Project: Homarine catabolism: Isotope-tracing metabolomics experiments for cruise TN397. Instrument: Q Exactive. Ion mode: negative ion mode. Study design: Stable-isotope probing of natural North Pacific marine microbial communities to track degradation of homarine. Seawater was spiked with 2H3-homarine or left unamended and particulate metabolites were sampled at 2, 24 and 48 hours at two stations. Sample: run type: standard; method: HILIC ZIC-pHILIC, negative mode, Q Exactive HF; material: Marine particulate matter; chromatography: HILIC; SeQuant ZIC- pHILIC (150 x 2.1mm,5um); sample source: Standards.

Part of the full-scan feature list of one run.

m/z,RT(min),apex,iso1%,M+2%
80.9641,2.93,1.1e6,-,-
105.0448,2.95,7.0e5,-,-
81.0447,3.03,7.8e5,5,-
132.0558,3.09,1.3e6,-,-
105.0448,3.10,7.3e5,-,-
118.0401,3.16,6.5e5,-,-
99.0077,3.22,1.6e6,-,-
132.0559,3.38,1.6e6,-,-
82.0287,3.38,7.8e5,-,-
123.0554,3.38,6.6e5,-,-
80.9641,3.39,1.6e6,-,-
76.9869,3.42,7.4e5,-,-
82.0287,3.42,7.2e5,-,-
61.9872,3.47,3.7e6,-,-
121.0510,3.48,9.3e5,-,-
138.0665,3.48,8.0e5,-,-
103.0390,3.48,7.2e5,-,-
81.0447,3.50,9.1e5,7,11
87.0441,3.50,7.4e5,6,-
61.0165,3.50,6.4e5,-,-
121.0510,3.54,9.6e5,-,-
130.0402,3.54,6.8e5,-,-
82.0287,3.59,6.5e5,-,-
80.9641,3.60,1.3e6,-,-
81.0447,3.62,9.2e5,-,-
61.0166,3.65,6.0e5,-,-
61.9872,3.69,3.6e6,-,-
81.0447,3.72,1.4e6,-,-
105.0448,3.74,9.5e5,-,-
132.0559,3.79,1.7e6,-,-
81.0447,3.82,8.3e5,-,-
130.0401,3.82,8.2e5,-,-
134.0464,3.88,3.4e6,6,-
82.0287,3.89,6.1e5,-,-
164.1075,3.95,7.8e5,10,-
115.0391,3.97,6.9e5,8,-
132.0559,4.00,1.4e6,-,-
248.9735,4.18,2.8e7,-,-
107.0353,4.18,8.4e6,4,-
61.9872,4.18,4.8e6,-,-
109.0397,4.18,4.0e6,6,-
132.0559,4.18,2.7e6,-,-
121.0510,4.18,2.4e6,3,-
120.0558,4.18,1.7e6,-,-
133.0511,4.18,1.3e6,-,-
163.0619,4.18,1.3e6,-,-
118.0401,4.18,1.2e6,7,-
148.0509,4.18,1.2e6,-,-
134.0351,4.18,1.2e6,-,-
122.0350,4.18,1.0e6,-,-
130.0402,4.18,9.5e5,-,-
123.0554,4.18,9.2e5,-,-
135.0668,4.18,8.7e5,-,-
150.0666,4.18,8.5e5,-,-
171.0671,4.18,8.2e5,-,-
175.0620,4.18,7.5e5,-,-
90.0087,4.18,6.9e5,-,-
80.9641,4.22,1.1e6,-,-
105.0448,4.22,1.1e6,-,-
91.0291,4.24,3.0e6,-,-
65.0133,4.24,2.7e6,-,-
82.0400,4.24,2.7e6,-,-
107.0434,4.24,1.2e6,-,-
81.0447,4.24,1.1e6,-,-
66.0086,4.24,1.0e6,-,-
82.0287,4.24,8.7e5,-,-
115.0391,4.31,6.9e5,-,-
132.0558,4.37,1.4e6,-,-
80.9641,4.53,1.1e6,-,-
132.0559,4.56,2.1e6,-,-
105.0448,4.56,9.3e5,-,-
130.0402,4.56,9.1e5,-,-
121.0510,4.56,8.2e5,-,-
121.0510,4.65,1.8e6,-,-
135.0304,4.81,2.8e6,-,-
109.0397,4.81,2.5e6,-,-
107.0434,4.81,1.0e6,-,-
126.9041,4.95,3.0e7,-,-
132.0559,4.95,1.8e6,-,-
107.0434,4.95,1.1e6,-,-
188.9051,4.96,7.0e5,-,-
73.0284,4.98,6.8e6,-,-
87.0441,5.05,7.7e5,-,-
61.0166,5.08,7.7e5,-,-
61.9872,5.12,4.5e6,-,-
121.0510,5.19,8.7e5,-,-
132.0558,5.21,1.6e6,-,-
80.9641,5.24,9.6e5,-,-
134.0464,5.30,6.3e6,6,-
80.9641,5.31,9.7e5,-,-
132.0559,5.42,1.3e6,-,-
91.0291,5.61,2.4e6,-,-
105.0448,5.61,8.6e5,-,-
112.0506,5.69,3.2e6,5,-
80.9641,5.69,9.6e5,-,-
109.0397,5.77,3.4e6,-,-
91.0291,5.77,3.2e6,6,2
82.0400,5.77,2.7e6,3,-
132.0559,5.77,2.4e6,-,-
121.0510,5.77,1.8e6,-,-
145.0512,5.77,1.8e6,9,-
131.0355,5.77,1.2e6,-,-
66.0086,5.77,1.0e6,-,-
91.0291,5.84,1.5e6,-,-
82.0400,5.90,1.9e6,-,-
91.0291,5.92,2.0e6,-,-
255.2333,5.95,6.2e5,-,-
61.0166,5.99,9.0e5,-,-
106.0400,6.06,2.3e7,5,-
82.0400,6.06,2.0e6,-,-
76.9869,6.06,8.1e5,-,-
90.0087,6.06,6.1e5,-,-
61.9872,6.20,4.0e6,-,-
61.0173,6.32,6.9e5,-,-
145.0512,6.44,1.5e6,-,-
157.0513,6.44,6.4e5,-,-
82.0287,6.49,9.0e5,-,-
66.0086,6.49,8.4e5,-,-
76.9869,6.49,8.2e5,-,-
61.9872,6.52,4.2e6,-,-
61.9872,6.57,4.3e6,-,-
62.9961,6.61,6.8e6,-,-
100.9698,6.63,1.1e6,-,-
61.0008,6.64,9.8e5,-,-
101.0045,6.69,7.2e5,-,-
73.0284,6.72,2.1e6,-,-
101.0761,6.72,8.1e5,-,-
61.9952,6.74,9.3e6,-,-
102.0267,6.80,1.7e7,-,-
103.0276,6.82,2.7e6,-,-
101.0421,6.82,7.7e5,-,-
83.0128,6.83,1.5e6,-,-
100.0395,6.83,1.3e6,-,-
117.0183,6.85,1.4e6,-,-
61.9872,6.87,4.3e6,-,-
61.0167,6.88,1.0e6,-,-
101.0050,6.94,7.2e5,-,-
61.9872,6.96,4.2e6,-,-
106.0401,7.08,3.8e7,5,-
107.0353,7.08,2.6e7,-,-
109.0398,7.08,1.2e7,5,-
132.0559,7.08,1.1e7,-,-
145.0513,7.08,9.2e6,-,-
91.0291,7.08,8.5e6,5,-
121.0511,7.08,8.0e6,-,-
82.0400,7.08,7.9e6,-,-
131.0355,7.08,5.4e6,-,-
61.9872,7.08,5.3e6,-,-
120.0558,7.08,5.3e6,-,-
146.0717,7.08,4.8e6,-,-
118.0401,7.08,4.7e6,-,-
133.0511,7.08,4.7e6,-,-
134.0352,7.08,4.6e6,-,-
148.0509,7.08,3.8e6,-,-
157.0513,7.08,3.6e6,-,-
105.0448,7.08,3.5e6,-,-
147.0669,7.08,3.4e6,-,-
163.0620,7.08,3.3e6,-,-
130.0402,7.08,3.1e6,-,-
171.0672,7.08,3.1e6,-,-
136.0508,7.08,3.1e6,-,-
66.0086,7.08,3.0e6,-,-
123.0555,7.08,2.9e6,-,-
81.0447,7.08,2.8e6,-,-
124.0508,7.08,2.7e6,-,-
150.0666,7.08,2.6e6,-,-
68.0130,7.08,2.5e6,-,-
159.0670,7.08,2.5e6,-,-
90.0088,7.08,2.4e6,-,-
135.0668,7.08,2.4e6,-,-
175.0621,7.08,2.4e6,-,-
122.0351,7.08,2.3e6,-,-
111.0554,7.08,1.9e6,-,-
186.0782,7.08,1.8e6,-,-
108.0557,7.08,1.8e6,-,-
172.0624,7.08,1.7e6,-,-
177.0778,7.08,1.7e6,-,-
162.0668,7.08,1.7e6,-,-
173.0828,7.08,1.6e6,-,-
134.0715,7.08,1.6e6,-,-
200.0940,7.08,1.5e6,-,-
189.0779,7.08,1.5e6,-,-
144.0560,7.08,1.5e6,-,-
138.0665,7.08,1.5e6,-,-
97.0397,7.08,1.4e6,-,-
160.0622,7.08,1.4e6,-,-
184.0625,7.08,1.3e6,-,-
149.0462,7.08,1.3e6,-,-
108.0193,7.08,1.3e6,-,-
110.0350,7.08,1.3e6,-,-
198.0783,7.08,1.2e6,-,-
133.0399,7.08,1.1e6,-,-
135.0556,7.08,1.0e6,-,-
121.0399,7.08,1.0e6,-,-
161.0827,7.08,9.7e5,-,-
93.0084,7.08,9.6e5,-,-
67.0290,7.08,8.8e5,-,-
161.0463,7.08,8.8e5,-,-
96.0557,7.08,8.7e5,-,-
146.0353,7.08,8.6e5,-,-
